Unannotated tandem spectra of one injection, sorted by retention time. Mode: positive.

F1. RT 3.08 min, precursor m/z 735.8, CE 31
377.2,483; 378.3,151; 431.3,232; 448.3,191; 459.2,107; 476.2,253
547.5,168; 548.4,104; 568.8,999; 605.2,274; 606.0,118; 611.1,173
660.3,135; 673.5,117; 678.6,228; 679.4,542; 682.8,844; 711.5,317
717.3,761; 718.1,257; 722.7,179; 723.7,111

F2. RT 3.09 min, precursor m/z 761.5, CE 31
377.3,136; 478.1,261; 559.1,418; 560.2,247; 562.4,131; 568.4,404
569.0,545; 577.2,320; 605.5,304; 606.5,208; 611.4,338; 648.3,153
679.3,329; 680.0,231; 706.9,397; 711.1,999; 711.7,979; 712.8,167
717.4,631; 718.3,190; 748.2,282; 748.8,165

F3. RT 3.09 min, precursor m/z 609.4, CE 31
201.1,58; 426.8,84; 430.2,52; 478.1,107; 495.7,114; 532.4,95
538.3,128; 559.3,159; 560.1,93; 563.2,40; 565.4,53; 566.4,111
568.7,999; 570.3,96; 577.2,235; 578.2,84; 583.0,59; 595.1,236
597.2,65; 598.8,92; 599.4,472; 600.3,120

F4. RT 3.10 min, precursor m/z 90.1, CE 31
59.6,36; 61.4,744; 62.1,467; 72.1,999

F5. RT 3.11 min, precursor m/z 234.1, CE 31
217.1,999

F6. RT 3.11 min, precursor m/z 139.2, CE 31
83.2,80; 93.1,30; 95.2,69; 107.1,87; 110.3,114; 111.1,507
112.1,47; 121.1,999; 124.9,32; 139.1,632

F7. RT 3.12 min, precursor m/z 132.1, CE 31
86.2,999

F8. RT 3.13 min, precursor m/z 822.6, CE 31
316.1,413; 484.2,445; 669.5,724; 701.7,477; 706.6,326; 707.7,499
739.4,185; 743.8,579; 747.9,178; 749.9,277; 761.3,312; 765.7,444
766.4,209; 768.2,287; 778.1,225; 780.3,213; 781.5,757; 785.7,999
787.5,780; 794.3,381; 798.4,490; 810.4,284

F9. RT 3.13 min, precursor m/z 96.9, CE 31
55.0,275; 68.5,206; 69.2,999; 79.1,358; 97.0,120

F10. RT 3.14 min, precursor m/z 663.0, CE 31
217.2,33; 590.5,103; 623.5,999; 650.5,228

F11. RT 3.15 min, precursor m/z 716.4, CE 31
521.0,762; 556.5,233; 559.0,172; 559.6,199; 561.5,290; 562.4,155
570.5,999; 571.5,184; 596.0,157; 597.1,306; 601.9,173; 606.0,793
610.2,542; 634.8,408; 651.1,519; 663.3,245; 664.1,282; 669.9,876
670.6,507; 675.7,162; 702.2,447; 704.9,158

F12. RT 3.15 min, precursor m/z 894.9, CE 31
708.2,92; 725.3,114; 745.2,102; 751.1,94; 763.4,124; 807.3,141
813.2,230; 816.2,132; 829.3,232; 830.1,110; 838.0,999; 838.7,859
839.7,125; 845.5,80; 846.4,98; 856.1,75; 860.2,75; 860.9,81
877.4,116; 878.3,145; 879.4,102; 884.6,121

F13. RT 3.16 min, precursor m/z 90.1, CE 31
57.1,30; 60.8,135; 61.4,301; 62.1,753; 72.0,999; 73.1,55
90.1,47

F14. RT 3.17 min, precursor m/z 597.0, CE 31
419.9,58; 439.3,59; 503.1,51; 504.6,50; 520.9,200; 531.4,120
536.0,55; 542.8,80; 548.0,64; 556.7,75; 559.2,999; 560.0,432
561.1,79; 561.9,135; 563.5,101; 570.4,265; 571.2,83; 576.9,239
578.2,121; 579.4,59; 580.6,61; 583.3,65

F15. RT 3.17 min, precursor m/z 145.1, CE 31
85.1,999; 86.1,67; 89.1,31; 99.1,31; 103.1,48; 127.0,466

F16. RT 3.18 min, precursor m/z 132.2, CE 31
86.1,999

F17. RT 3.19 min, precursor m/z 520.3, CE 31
503.2,999

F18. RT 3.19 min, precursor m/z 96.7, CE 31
55.1,397; 56.3,99; 67.1,240; 68.2,114; 69.1,999; 79.1,701

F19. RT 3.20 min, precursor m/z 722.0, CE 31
512.1,161; 520.9,507; 556.4,239; 561.6,278; 562.6,111; 568.4,162
570.3,621; 571.0,476; 597.1,195; 606.0,335; 611.5,213; 613.0,261
617.1,302; 637.4,121; 641.9,200; 660.1,212; 660.8,257; 663.5,314
678.9,140; 679.6,999; 705.7,135; 711.6,500

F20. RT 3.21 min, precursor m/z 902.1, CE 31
521.1,61; 568.6,44; 605.5,61; 663.6,50; 763.3,68; 799.0,75
813.7,45; 816.5,76; 822.5,93; 842.9,55; 843.6,106; 849.7,43
852.3,999; 853.4,216; 863.6,51; 867.9,92; 873.4,56; 877.7,87
878.7,78; 886.8,51; 888.7,67; 889.7,43

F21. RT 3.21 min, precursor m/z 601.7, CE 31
373.2,32; 426.8,95; 430.5,33; 439.3,60; 495.5,82; 510.0,43
512.0,49; 521.0,158; 538.4,94; 542.8,106; 547.8,34; 556.4,45
562.0,125; 562.8,60; 565.7,217; 566.4,46; 568.7,999; 570.5,300
571.4,59; 576.8,177; 582.6,55; 586.1,68

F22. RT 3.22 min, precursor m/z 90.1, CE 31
60.9,102; 61.9,768; 72.0,999; 73.2,58

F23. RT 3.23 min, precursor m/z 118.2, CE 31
72.2,999

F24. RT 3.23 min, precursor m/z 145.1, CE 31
85.1,999; 86.2,59; 89.1,32; 99.1,31; 103.2,52; 127.1,474

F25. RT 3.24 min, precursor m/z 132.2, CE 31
86.2,999

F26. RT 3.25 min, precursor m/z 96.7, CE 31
55.2,351; 67.0,91; 69.1,999; 78.1,75; 79.1,984

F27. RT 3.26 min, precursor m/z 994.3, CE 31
385.2,37; 822.5,60; 860.8,107; 866.5,999; 883.7,48; 890.1,105
922.0,61; 927.8,396; 950.6,82

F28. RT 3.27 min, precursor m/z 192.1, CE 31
122.3,66; 123.1,564; 132.1,68; 133.0,72; 137.0,502; 138.2,58
145.2,37; 146.1,86; 147.2,105; 148.1,48; 149.1,54; 150.1,999
151.1,121; 159.0,32; 160.1,80; 163.1,123; 164.1,91; 165.1,133
173.0,104; 174.1,162; 175.1,73; 192.1,580

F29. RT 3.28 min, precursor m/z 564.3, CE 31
547.2,999

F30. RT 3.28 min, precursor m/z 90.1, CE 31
57.1,34; 61.0,143; 62.0,986; 72.0,999; 73.1,34

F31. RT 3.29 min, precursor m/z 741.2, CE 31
435.3,147; 515.3,289; 548.2,276; 610.1,110; 619.0,301; 623.9,241
624.6,176; 633.1,441; 651.3,109; 659.7,266; 660.7,181; 668.6,999
669.5,140; 673.3,526; 674.0,643; 677.3,454; 678.4,210; 682.3,798
683.0,539; 687.3,225; 722.8,109; 732.1,164

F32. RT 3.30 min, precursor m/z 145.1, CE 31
85.1,999; 86.2,66; 103.1,48; 127.1,475

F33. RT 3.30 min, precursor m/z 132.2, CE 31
86.1,999

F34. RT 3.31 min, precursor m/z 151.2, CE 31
123.1,999; 124.1,228

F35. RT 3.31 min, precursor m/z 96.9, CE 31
55.1,187; 69.1,808; 70.3,53; 79.2,999

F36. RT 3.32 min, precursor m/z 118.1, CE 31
72.1,999

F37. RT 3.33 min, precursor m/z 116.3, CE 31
70.1,999; 84.1,62

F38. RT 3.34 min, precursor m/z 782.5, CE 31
569.3,53; 599.3,138; 616.3,44; 660.4,34; 674.5,407; 686.4,291
687.3,73; 715.2,36; 724.0,999

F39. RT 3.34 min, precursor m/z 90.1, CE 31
60.8,131; 61.9,999; 72.1,977; 90.2,45

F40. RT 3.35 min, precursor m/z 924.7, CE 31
569.3,79; 599.3,152; 686.3,319; 687.5,65; 766.8,68; 767.4,44
771.5,34; 785.4,39; 802.7,67; 807.4,104; 808.1,143; 816.6,999
831.1,33; 852.1,92; 856.9,72; 857.5,217; 865.8,594; 866.5,469
900.4,79; 901.5,37; 907.0,44

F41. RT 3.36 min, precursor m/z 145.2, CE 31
85.1,999; 86.1,38; 103.1,31; 127.1,344

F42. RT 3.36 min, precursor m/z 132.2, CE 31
86.1,999

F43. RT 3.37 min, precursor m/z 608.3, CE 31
591.2,999

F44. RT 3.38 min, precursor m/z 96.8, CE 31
55.3,211; 68.3,187; 69.1,999; 79.2,551; 97.1,98

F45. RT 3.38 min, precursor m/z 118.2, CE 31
72.1,999

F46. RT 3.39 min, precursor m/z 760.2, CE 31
270.2,150; 330.2,171; 333.2,102; 369.3,98; 387.2,591; 388.1,88
583.3,672; 584.3,158; 594.1,999; 595.2,95; 604.4,93; 649.2,304
658.1,349; 686.4,124; 692.8,156; 696.4,160; 701.6,891; 702.5,184
737.1,100; 742.3,350; 743.2,140; 751.2,187

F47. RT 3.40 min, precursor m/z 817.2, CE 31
302.3,90; 319.2,481; 330.2,112; 387.2,490; 430.2,118; 447.2,239
583.4,743; 584.4,180; 593.9,126; 604.4,96; 624.2,101; 649.1,253
658.1,231; 672.4,139; 696.4,174; 731.7,115; 758.6,999; 759.4,163
760.2,193; 799.3,269; 800.1,384; 808.1,113

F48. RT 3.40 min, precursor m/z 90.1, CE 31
61.2,436; 62.1,700; 72.0,999

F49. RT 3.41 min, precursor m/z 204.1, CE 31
158.1,727; 186.0,999

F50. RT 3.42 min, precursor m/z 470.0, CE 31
325.1,42; 384.4,70; 385.3,31; 396.1,999; 397.2,310; 406.9,31
408.4,35; 409.2,56; 411.2,35; 423.2,266; 424.1,116; 425.3,98
426.2,91; 426.9,43; 441.3,52; 442.5,32; 451.1,247; 452.1,331
453.2,139; 456.7,33; 460.0,82; 460.8,45

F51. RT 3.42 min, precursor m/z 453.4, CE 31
209.2,110; 210.2,50; 226.2,51; 336.2,71; 435.4,999; 436.4,292

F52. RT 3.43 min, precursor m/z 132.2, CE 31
86.1,999

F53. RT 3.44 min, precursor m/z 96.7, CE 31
55.1,445; 56.3,84; 69.2,686; 79.1,999

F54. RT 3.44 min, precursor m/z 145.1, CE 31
85.1,999; 86.1,63; 99.2,32; 103.1,41; 127.0,485

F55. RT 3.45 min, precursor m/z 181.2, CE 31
133.1,520; 134.1,999; 135.1,344; 136.2,40; 162.0,35

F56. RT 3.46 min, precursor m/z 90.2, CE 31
60.4,80; 61.7,999; 72.0,726; 73.2,97; 90.3,32

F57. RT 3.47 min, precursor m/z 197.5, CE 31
118.9,55; 124.1,999; 151.1,50; 152.1,68; 162.0,37; 164.1,52
165.1,111; 166.2,147; 168.1,230; 170.2,77; 179.0,279; 180.1,467
181.2,858

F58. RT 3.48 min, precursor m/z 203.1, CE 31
72.3,33; 97.1,31; 134.1,56; 138.1,106; 142.1,80; 156.0,260
157.5,50; 158.3,220; 159.0,999; 160.1,145; 167.1,58; 174.3,75
175.2,65; 184.1,168; 185.2,265; 186.1,84

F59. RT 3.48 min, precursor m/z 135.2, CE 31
89.2,999; 107.1,48; 135.2,185

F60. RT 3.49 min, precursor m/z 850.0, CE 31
631.7,209; 660.2,93; 664.8,99; 674.3,92; 723.6,253; 751.7,213
752.5,685; 759.8,155; 773.2,141; 775.7,258; 776.3,144; 778.9,101
780.0,137; 785.1,999; 786.2,187; 806.0,127; 809.5,355; 814.9,129
828.5,100; 832.2,487; 834.1,205; 837.4,186

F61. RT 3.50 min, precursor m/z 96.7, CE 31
55.1,174; 69.2,999; 79.2,331

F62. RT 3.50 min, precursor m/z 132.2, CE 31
86.1,999

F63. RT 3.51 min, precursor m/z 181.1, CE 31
132.3,49; 133.1,571; 134.1,999; 135.1,210; 149.0,44; 162.0,32

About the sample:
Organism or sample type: Rattus norvegicus
Mass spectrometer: Thermo Q Exactive Orbitrap
Sample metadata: method: positive mode, reversed phase C18-PFP; material: brain tissue; chromatography: Reversed phase; ACE Excel 2 C18-PFP (100 x 2.1mm, 2um)
Title: Cocaine administration and withdrawal
Accession: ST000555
